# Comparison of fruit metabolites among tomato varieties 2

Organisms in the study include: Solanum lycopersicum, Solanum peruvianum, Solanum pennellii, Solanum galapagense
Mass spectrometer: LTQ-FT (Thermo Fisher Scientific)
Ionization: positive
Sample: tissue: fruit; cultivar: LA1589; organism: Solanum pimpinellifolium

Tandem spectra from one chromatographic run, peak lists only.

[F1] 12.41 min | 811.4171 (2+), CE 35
308.1387 (22) 665.8107 (44)
666.4733 (89) 680.2106 (475)
680.9393 (150) 722.7439 (144)
723.4928 (30) 727.8127 (29)
736.7736 (999) 737.4536 (281)
788.5226 (234) 793.6536 (115)
794.3947 (32) 801.9402 (38)
995.3990 (38) 996.6360 (28)
1065.4602 (41) 1066.5195 (79)
1164.4948 (88) 1165.4930 (180)
1166.5371 (70) 1221.4148 (37)
1222.5352 (79) 1223.5437 (23)

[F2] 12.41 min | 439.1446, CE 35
162.1360 (119) 163.1613 (101)
172.0521 (106) 178.9247 (73)
188.1900 (171) 202.9842 (174)
215.1616 (143) 274.2605 (211)
277.2037 (952) 289.2574 (298)
293.0874 (94) 299.3378 (92)
307.0141 (172) 309.0921 (514)
310.1239 (999) 319.0416 (106)
349.1978 (401) 353.2346 (261)
370.3076 (96) 373.1340 (579)
385.2484 (786) 393.2527 (688)
401.7146 (543) 403.1268 (250)
419.1989 (440) 421.1614 (662)
424.5092 (414) 430.9061 (179)

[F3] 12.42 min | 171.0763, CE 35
89.1001 (999) 124.9071 (34)
127.0849 (35) 129.1385 (44)
129.9382 (50) 142.0019 (24)
153.0356 (231)

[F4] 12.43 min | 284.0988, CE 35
152.0754 (999)

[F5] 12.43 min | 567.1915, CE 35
284.0970 (999)

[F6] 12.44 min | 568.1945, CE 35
253.1407 (41) 274.1680 (22)
284.0171 (999) 285.1197 (739)
324.0556 (35) 341.2026 (61)
342.3503 (58) 388.1293 (72)
395.9846 (26) 397.8921 (49)
406.1663 (88) 412.3556 (120)
450.9303 (57) 463.2246 (28)
470.1609 (28) 478.2998 (22)
494.9753 (35) 524.2175 (26)
529.1193 (108) 549.3875 (34)
550.1280 (102) 551.0112 (27)
554.7859 (122)

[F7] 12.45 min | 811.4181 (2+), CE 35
308.3427 (24) 538.2816 (20)
665.9733 (68) 666.6172 (120)
671.6210 (27) 680.2537 (485)
680.9705 (133) 722.3318 (22)
723.0380 (144) 728.2729 (54)
736.8001 (999) 737.5250 (209)
788.3194 (170) 789.0177 (95)
793.5750 (108) 794.5438 (23)
802.1359 (42) 994.6419 (26)
995.5127 (27) 1065.4592 (30)
1066.5219 (63) 1067.5397 (26)
1164.5079 (90) 1165.5299 (193)
1166.4771 (62) 1221.4683 (31)
1222.6245 (102)

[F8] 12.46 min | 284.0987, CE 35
152.0402 (999)

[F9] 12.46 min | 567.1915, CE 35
284.0240 (999)

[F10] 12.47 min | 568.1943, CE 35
276.1407 (42) 284.0492 (999)
285.0911 (773) 304.1965 (197)
327.3602 (31) 344.0205 (28)
366.2061 (45) 374.1182 (28)
381.1324 (70) 396.4408 (40)
406.3351 (189) 412.2209 (34)
413.1870 (78) 421.3040 (44)
429.2674 (72) 435.4127 (31)
439.1244 (29) 442.3904 (56)
452.4477 (36) 466.2779 (162)
467.3798 (76) 475.1689 (61)
486.7683 (27) 493.1804 (30)
511.7609 (53) 542.2804 (26)
550.2033 (54) 551.5805 (51)

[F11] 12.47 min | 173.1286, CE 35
117.1428 (22) 127.1456 (75)
129.1070 (27) 132.1390 (192)
156.1504 (999) 164.1612 (229)
164.8100 (208)

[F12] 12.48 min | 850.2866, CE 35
349.9364 (93) 424.2112 (137)
597.6916 (287) 621.2745 (312)
631.9861 (82) 652.8931 (178)
702.8340 (110) 705.3277 (421)
721.2073 (999) 752.8359 (457)
757.3869 (508) 758.6772 (267)
831.9959 (29) 834.0070 (49)

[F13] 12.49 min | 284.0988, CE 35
152.1021 (999)

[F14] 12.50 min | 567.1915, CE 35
283.9969 (999) 549.2307 (30)

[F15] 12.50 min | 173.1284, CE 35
77.0962 (39) 97.0008 (27)
115.1254 (62) 127.1713 (162)
129.1259 (62) 132.0117 (554)
141.0856 (42) 145.1443 (278)
153.1892 (43) 155.0578 (535)
156.1098 (999) 160.9556 (93)
164.1304 (625)

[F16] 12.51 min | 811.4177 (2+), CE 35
308.3147 (28) 666.1920 (96)
666.9738 (49) 680.3270 (619)
681.3529 (29) 722.8066 (103)
723.6174 (31) 728.2001 (64)
736.3975 (103) 737.0082 (999)
737.8815 (44) 788.5070 (229)
793.5267 (81) 794.3687 (22)
801.8682 (30) 995.4873 (36)
1065.4091 (25) 1066.4989 (47)
1067.3790 (25) 1164.5928 (79)
1165.4711 (143) 1166.5195 (46)
1221.5177 (26) 1222.5527 (84)
1223.5945 (30)

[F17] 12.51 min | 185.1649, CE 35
107.0947 (134) 139.1558 (39)
146.1026 (48) 149.1064 (999)
156.1516 (80) 159.0674 (71)

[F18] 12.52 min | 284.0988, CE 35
152.0800 (999)

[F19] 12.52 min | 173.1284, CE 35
95.0668 (52) 113.1227 (33)
117.0432 (70) 127.1053 (202)
130.1193 (170) 131.1738 (113)
132.1312 (653) 136.9735 (37)
141.1731 (42) 143.1305 (40)
145.0962 (193) 155.0992 (999)
156.0480 (845) 158.1896 (30)

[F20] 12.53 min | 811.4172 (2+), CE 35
308.3121 (25) 665.9204 (24)
666.5251 (128) 672.1490 (28)
679.7798 (84) 680.4837 (374)
681.5165 (33) 722.7913 (89)
723.4406 (27) 728.6216 (31)
737.0255 (999) 788.4794 (223)
793.6597 (96) 802.0668 (37)
994.4224 (25) 995.4585 (32)
1065.4423 (28) 1066.3723 (61)
1164.6357 (72) 1165.5861 (156)
1166.5371 (56) 1221.5109 (29)
1222.5830 (63) 1223.5754 (21)

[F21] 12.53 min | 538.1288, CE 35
231.1208 (83) 306.1586 (130)
317.1627 (60) 334.0425 (999)
409.1238 (635) 520.0831 (112)

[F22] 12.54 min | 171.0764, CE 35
99.1250 (46) 111.0534 (59)
125.1526 (113) 139.1409 (999)
143.1617 (286) 144.1484 (20)
153.1450 (400)

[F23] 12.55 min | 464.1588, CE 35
137.0415 (247) 151.1253 (159)
181.1089 (999) 284.0594 (39)
301.9100 (213)

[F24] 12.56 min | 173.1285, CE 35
77.0569 (35) 85.1183 (26)
95.1064 (30) 114.9897 (47)
127.1646 (245) 132.1732 (999)
141.1463 (107) 149.9823 (51)
155.0952 (794) 156.0944 (398)
160.0975 (27) 161.1614 (79)
164.1559 (579) 164.8419 (466)

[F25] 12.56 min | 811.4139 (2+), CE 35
308.2994 (26) 666.2460 (169)
667.0750 (60) 671.4097 (28)
680.1976 (536) 680.9429 (223)
723.0060 (184) 728.0630 (88)
736.7728 (999) 737.4598 (361)
787.8669 (34) 788.6666 (270)
793.2307 (51) 794.0934 (108)
994.5090 (30) 995.4962 (57)
1065.5571 (72) 1066.5020 (79)
1067.5261 (21) 1137.4285 (21)
1164.4539 (87) 1165.4670 (209)
1166.4637 (83) 1221.4661 (51)
1222.5106 (91) 1223.6041 (34)
1359.5730 (25)

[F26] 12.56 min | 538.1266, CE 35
231.1279 (79) 306.1391 (125)
317.1116 (59) 333.9648 (999)
409.0214 (668) 520.1430 (93)

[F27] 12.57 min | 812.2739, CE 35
308.1938 (298) 488.0484 (101)
632.0554 (37) 650.2137 (80)
666.3347 (100) 667.0840 (121)
680.1610 (239) 680.9724 (516)
681.9968 (42) 682.8942 (23)
722.9503 (88) 723.6190 (106)
728.1086 (54) 729.0153 (34)
736.6349 (399) 737.3489 (999)
737.9830 (326) 788.9534 (283)
789.9825 (24) 794.0820 (124)
794.8489 (32) 802.3127 (46)
802.9149 (77)

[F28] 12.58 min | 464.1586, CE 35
137.0963 (240) 151.1293 (152)
181.0970 (999) 284.1480 (39)
301.2765 (21) 301.9868 (181)

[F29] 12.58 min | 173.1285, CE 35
59.0802 (25) 86.0634 (31)
87.0477 (26) 100.0558 (24)
113.0622 (52) 115.1207 (30)
127.1622 (250) 128.0440 (27)
130.1394 (116) 132.0538 (943)
149.9150 (36) 153.0873 (85)
155.1091 (999) 155.9938 (306)
160.9371 (125) 164.0961 (376)
164.8104 (343)

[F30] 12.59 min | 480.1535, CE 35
153.1604 (74) 167.0662 (179)
179.1487 (78) 197.0965 (999)
284.1612 (53) 317.8950 (176)

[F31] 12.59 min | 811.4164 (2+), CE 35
308.2387 (32) 666.1664 (160)
666.9326 (31) 680.2675 (477)
680.9831 (158) 722.9821 (154)
727.9423 (65) 728.8135 (47)
736.7556 (999) 737.4735 (371)
780.1868 (23) 788.4693 (308)
789.5405 (21) 793.2859 (47)
794.0259 (80) 802.1548 (44)
994.3016 (29) 995.4250 (25)
1065.4028 (27) 1066.4807 (82)
1067.5137 (34) 1164.5769 (91)
1165.5420 (200) 1166.5901 (61)
1221.4567 (33) 1222.6017 (92)
1359.5374 (25)

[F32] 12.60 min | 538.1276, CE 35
231.0631 (77) 306.0797 (122)
317.0215 (48) 334.0420 (999)
408.9852 (621) 520.0964 (111)

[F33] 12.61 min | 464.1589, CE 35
137.1511 (227) 151.1062 (139)
181.0868 (999) 284.1089 (41)
301.8757 (210) 342.8552 (21)

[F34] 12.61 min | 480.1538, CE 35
153.1380 (72) 167.1360 (167)
179.1846 (72) 197.0531 (999)
284.0921 (53) 317.9020 (193)
358.9960 (20)

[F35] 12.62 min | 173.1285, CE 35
70.0792 (32) 86.1149 (22)
125.0543 (29) 129.1507 (40)
130.1447 (86) 131.1709 (235)
132.0286 (999) 137.0615 (32)
142.9128 (79) 145.0777 (310)
146.0903 (61) 150.0794 (61)
153.0344 (119) 154.0760 (52)
155.0340 (861) 156.1082 (351)
161.0339 (152) 164.1561 (851)

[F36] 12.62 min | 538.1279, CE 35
231.1861 (76) 305.9963 (133)
317.1406 (44) 334.0357 (999)
408.9926 (620) 520.1511 (89)

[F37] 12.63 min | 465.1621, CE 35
137.0790 (179) 138.0886 (131)
151.1043 (100) 152.0711 (42)
181.0671 (999) 182.1579 (732)
284.2003 (31) 285.0379 (24)
301.8535 (107) 302.9481 (191)
447.0323 (31)

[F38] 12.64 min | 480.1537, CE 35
153.1607 (83) 167.1534 (183)
179.0753 (83) 197.0857 (999)
284.0834 (43) 317.8430 (202)
358.9060 (40)

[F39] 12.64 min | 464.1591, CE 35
137.0958 (229) 151.1547 (126)
181.0475 (999) 252.1133 (20)
284.1464 (40) 301.9436 (248)
342.9193 (39)

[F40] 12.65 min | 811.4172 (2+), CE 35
308.1783 (43) 456.2056 (25)
665.8320 (51) 666.5295 (206)
680.1740 (628) 680.9715 (232)
722.9982 (178) 727.9031 (57)
736.7319 (999) 737.3500 (399)
738.0906 (59) 780.3600 (24)
788.3550 (218) 789.1644 (73)
793.6186 (103) 794.5579 (22)
802.1180 (27) 994.3645 (31)
995.4507 (51) 1065.4485 (54)
1066.4587 (83) 1067.4373 (23)
1164.5873 (143) 1165.5811 (209)
1166.5217 (71) 1221.4824 (27)
1222.5132 (100) 1223.6045 (30)

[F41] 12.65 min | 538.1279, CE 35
231.1063 (68) 306.1697 (129)
317.0884 (55) 334.0679 (999)
409.1459 (578) 520.0892 (100)

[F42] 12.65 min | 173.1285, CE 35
69.0649 (31) 101.1321 (32)
102.1029 (24) 115.0440 (57)
127.1455 (235) 128.9022 (31)
130.0291 (107) 130.9907 (150)
132.0739 (999) 150.0701 (41)
152.0792 (354) 152.8120 (362)
155.0568 (716) 155.9893 (229)
161.1288 (198) 164.0630 (548)
164.8071 (372) 166.8555 (61)

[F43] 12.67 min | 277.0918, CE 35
115.0512 (908) 148.1922 (28)
173.9641 (22) 175.0865 (27)
179.1788 (24) 205.0020 (53)
211.1135 (33) 231.0316 (76)
235.2582 (102) 249.0068 (44)
259.0659 (999)

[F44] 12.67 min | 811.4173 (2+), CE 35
308.2158 (25) 665.8936 (25)
666.5458 (101) 680.3970 (513)
681.3545 (36) 722.4144 (35)
723.1625 (122) 727.8348 (43)
736.9431 (999) 737.8663 (81)
788.5450 (179) 789.4687 (20)
793.7455 (99) 794.4526 (34)
802.0574 (23) 994.3962 (21)
995.5505 (30) 1065.4713 (27)
1066.4917 (58) 1067.5758 (21)
1164.8998 (87) 1165.6321 (132)
1166.5850 (52) 1221.6870 (41)
1222.5756 (69)

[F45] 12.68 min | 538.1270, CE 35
231.1008 (73) 306.0933 (137)
317.1218 (60) 334.0058 (999)
409.0099 (613) 520.1170 (112)

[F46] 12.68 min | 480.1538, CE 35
153.1795 (87) 167.1806 (171)
179.1095 (80) 181.1658 (36)
197.1236 (999) 284.0937 (52)
317.3829 (48) 318.0435 (186)
359.0120 (38)

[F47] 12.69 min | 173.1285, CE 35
81.0569 (21) 95.0954 (29)
97.0626 (41) 125.0064 (23)
127.1254 (249) 132.0994 (609)
145.1590 (422) 150.0677 (68)
152.1664 (999) 155.1422 (897)
156.1610 (213) 160.9121 (238)
161.8592 (95) 166.9729 (27)

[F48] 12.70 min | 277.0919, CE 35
87.0930 (55) 115.0353 (999)
259.0002 (112)

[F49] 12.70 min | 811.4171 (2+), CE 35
666.1711 (106) 666.8450 (47)
680.3474 (490) 681.5264 (23)
722.7908 (92) 723.4404 (48)
728.0871 (64) 736.8984 (999)
737.9387 (53) 788.5278 (184)
793.5079 (77) 794.5623 (21)
802.1884 (31) 995.4234 (22)
1065.3729 (29) 1066.4624 (65)
1164.5023 (77) 1165.5447 (161)
1166.6461 (44) 1221.5198 (28)
1222.5730 (60) 1223.5094 (22)

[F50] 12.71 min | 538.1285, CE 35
231.0595 (71) 306.0969 (124)
317.0726 (75) 334.0192 (999)
409.0247 (634) 520.0336 (103)

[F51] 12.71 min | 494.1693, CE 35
167.1565 (91) 181.1814 (88)
211.0914 (999) 331.6978 (232)
